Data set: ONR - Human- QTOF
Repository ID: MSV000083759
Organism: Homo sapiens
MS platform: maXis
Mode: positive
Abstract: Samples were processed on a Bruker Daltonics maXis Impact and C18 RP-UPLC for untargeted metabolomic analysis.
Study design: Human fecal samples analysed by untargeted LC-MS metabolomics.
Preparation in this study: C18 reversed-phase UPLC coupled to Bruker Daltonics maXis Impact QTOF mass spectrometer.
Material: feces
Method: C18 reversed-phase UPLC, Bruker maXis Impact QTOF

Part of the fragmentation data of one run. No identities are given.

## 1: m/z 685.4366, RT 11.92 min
mz:685.4367, abundance:100.0

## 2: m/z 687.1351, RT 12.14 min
mz:158.9641, abundance:2.7; mz:685.4361, abundance:60.5; mz:687.1347, abundance:100.0

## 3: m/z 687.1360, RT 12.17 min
mz:237.1072, abundance:1.7; mz:685.3585, abundance:2.2; mz:685.4376, abundance:37.9; mz:687.1352, abundance:100.0

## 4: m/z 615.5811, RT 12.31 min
mz:64.9815, abundance:3.3; mz:107.9659, abundance:3.5; mz:123.0414, abundance:11.2; mz:158.9632, abundance:4.0; mz:159.0374, abundance:3.8; mz:181.0849, abundance:3.2; mz:217.1035, abundance:4.6; mz:226.9526, abundance:3.7; mz:237.1076, abundance:3.6; mz:243.9416, abundance:5.1; mz:255.1163, abundance:3.7; mz:267.1192, abundance:3.6; mz:293.1329, abundance:3.3; mz:295.1493, abundance:4.2; mz:311.1455, abundance:3.1; mz:323.1404, abundance:3.8; mz:327.1349, abundance:3.4; mz:613.3201, abundance:3.9; mz:613.4628, abundance:4.2; mz:615.5815, abundance:100.0

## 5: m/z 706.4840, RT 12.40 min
mz:123.0442, abundance:3.6; mz:197.0822, abundance:3.3; mz:349.1622, abundance:3.6; mz:363.1768, abundance:3.1; mz:687.4836, abundance:3.2; mz:703.5253, abundance:2.9; mz:704.4407, abundance:3.4; mz:706.4816, abundance:100.0

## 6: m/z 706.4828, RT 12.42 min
mz:123.0431, abundance:3.7; mz:209.0760, abundance:2.5; mz:223.0948, abundance:2.9; mz:226.9489, abundance:3.4; mz:335.1855, abundance:2.7; mz:389.2455, abundance:2.4; mz:704.5186, abundance:3.1; mz:706.4814, abundance:100.0

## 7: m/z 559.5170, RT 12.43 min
mz:90.9769, abundance:4.9; mz:123.0425, abundance:3.8; mz:132.9867, abundance:3.9; mz:158.9638, abundance:7.6; mz:189.0488, abundance:3.1; mz:191.1080, abundance:3.1; mz:195.0999, abundance:4.3; mz:209.0750, abundance:3.5; mz:211.0942, abundance:4.4; mz:217.1022, abundance:3.2; mz:223.0970, abundance:3.9; mz:239.0884, abundance:3.4; mz:277.1418, abundance:3.4; mz:557.4355, abundance:4.2; mz:557.4855, abundance:3.7; mz:559.5184, abundance:100.0

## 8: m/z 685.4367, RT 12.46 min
mz:123.0413, abundance:9.7; mz:158.9652, abundance:4.8; mz:191.0618, abundance:4.0; mz:195.0981, abundance:6.9; mz:209.0760, abundance:4.1; mz:211.0966, abundance:4.0; mz:226.9457, abundance:6.9; mz:239.0869, abundance:4.0; mz:327.1441, abundance:3.7; mz:399.1971, abundance:3.8; mz:683.3436, abundance:4.1; mz:683.4351, abundance:7.4; mz:683.6274, abundance:7.0; mz:685.4352, abundance:100.0

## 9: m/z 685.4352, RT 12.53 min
mz:90.9767, abundance:7.0; mz:158.9638, abundance:7.5; mz:226.9525, abundance:8.6; mz:251.1276, abundance:5.1; mz:269.1305, abundance:4.9; mz:295.1582, abundance:5.1; mz:343.1802, abundance:4.5; mz:365.1482, abundance:4.9; mz:683.3241, abundance:5.0; mz:683.3730, abundance:5.3; mz:683.4251, abundance:9.5; mz:683.6312, abundance:10.5; mz:685.4376, abundance:100.0

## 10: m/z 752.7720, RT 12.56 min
mz:169.0464, abundance:5.1; mz:197.0790, abundance:5.8; mz:216.9183, abundance:6.5; mz:226.9507, abundance:8.2; mz:706.1464, abundance:5.8; mz:749.4955, abundance:6.3; mz:750.5306, abundance:5.8; mz:752.7714, abundance:100.0

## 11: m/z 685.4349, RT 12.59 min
mz:137.0562, abundance:5.4; mz:175.9580, abundance:5.7; mz:177.0855, abundance:4.8; mz:195.0971, abundance:5.1; mz:209.0789, abundance:6.5; mz:223.0958, abundance:8.2; mz:226.9512, abundance:7.7; mz:237.1110, abundance:5.4; mz:243.9452, abundance:8.2; mz:255.1155, abundance:4.3; mz:297.1338, abundance:6.5; mz:683.3489, abundance:6.2; mz:683.4276, abundance:7.5; mz:683.5580, abundance:6.1; mz:683.6290, abundance:4.6; mz:685.4354, abundance:100.0

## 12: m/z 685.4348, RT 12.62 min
mz:175.0323, abundance:5.4; mz:175.9534, abundance:4.8; mz:193.0795, abundance:5.2; mz:205.0825, abundance:6.1; mz:209.0735, abundance:5.2; mz:226.9514, abundance:10.0; mz:243.9367, abundance:4.7; mz:253.1039, abundance:4.2; mz:281.1342, abundance:5.1; mz:474.2714, abundance:5.3; mz:655.3890, abundance:4.7; mz:683.3679, abundance:4.4; mz:683.4292, abundance:10.6; mz:685.4349, abundance:100.0

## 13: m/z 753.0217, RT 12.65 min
mz:209.0784, abundance:10.1; mz:226.9534, abundance:22.2; mz:706.4881, abundance:7.1; mz:706.8136, abundance:9.3; mz:751.4735, abundance:10.9; mz:753.0208, abundance:100.0

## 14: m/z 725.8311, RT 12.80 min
mz:90.9776, abundance:6.1; mz:123.0450, abundance:2.9; mz:158.9621, abundance:3.4; mz:175.0346, abundance:3.0; mz:197.0804, abundance:7.3; mz:226.9503, abundance:3.3; mz:237.1084, abundance:3.2; mz:321.1680, abundance:3.0; mz:329.1564, abundance:4.0; mz:346.9920, abundance:3.0; mz:351.1722, abundance:5.2; mz:685.4365, abundance:33.9; mz:686.4407, abundance:12.7; mz:687.4257, abundance:4.6; mz:706.4842, abundance:3.6; mz:723.4872, abundance:5.0; mz:725.8314, abundance:100.0

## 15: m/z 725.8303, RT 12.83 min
mz:123.0484, abundance:1.6; mz:181.0825, abundance:2.2; mz:211.0926, abundance:1.7; mz:223.0940, abundance:3.2; mz:226.9477, abundance:1.8; mz:237.1097, abundance:1.8; mz:685.4353, abundance:19.3; mz:686.4381, abundance:10.9; mz:687.4379, abundance:3.7; mz:725.8293, abundance:100.0

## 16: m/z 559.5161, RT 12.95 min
mz:90.9787, abundance:9.9; mz:107.9687, abundance:13.9; mz:123.0412, abundance:7.5; mz:132.9865, abundance:6.9; mz:135.0031, abundance:6.4; mz:137.0544, abundance:8.2; mz:146.9994, abundance:7.2; mz:158.9652, abundance:10.5; mz:163.0742, abundance:5.5; mz:181.0842, abundance:6.3; mz:197.0784, abundance:11.6; mz:209.0768, abundance:5.9; mz:211.0879, abundance:5.6; mz:219.1040, abundance:6.8; mz:226.9491, abundance:10.2; mz:237.1076, abundance:8.9; mz:254.9712, abundance:5.6; mz:283.1181, abundance:11.2; mz:557.2948, abundance:10.2; mz:557.3867, abundance:6.8; mz:557.4372, abundance:8.1; mz:557.4817, abundance:6.2; mz:559.5198, abundance:100.0

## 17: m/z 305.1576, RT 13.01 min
mz:303.1411, abundance:18.1; mz:305.1570, abundance:100.0

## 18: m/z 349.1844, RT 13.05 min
mz:158.9620, abundance:5.7; mz:181.0791, abundance:13.9; mz:279.1230, abundance:4.5; mz:291.1187, abundance:6.6; mz:291.1531, abundance:5.2; mz:293.1291, abundance:6.1; mz:347.1359, abundance:4.7; mz:347.1714, abundance:14.9; mz:349.1833, abundance:100.0

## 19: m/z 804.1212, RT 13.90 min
mz:181.0811, abundance:11.1; mz:183.0980, abundance:100.0; mz:622.0259, abundance:5.4; mz:644.0106, abundance:22.1
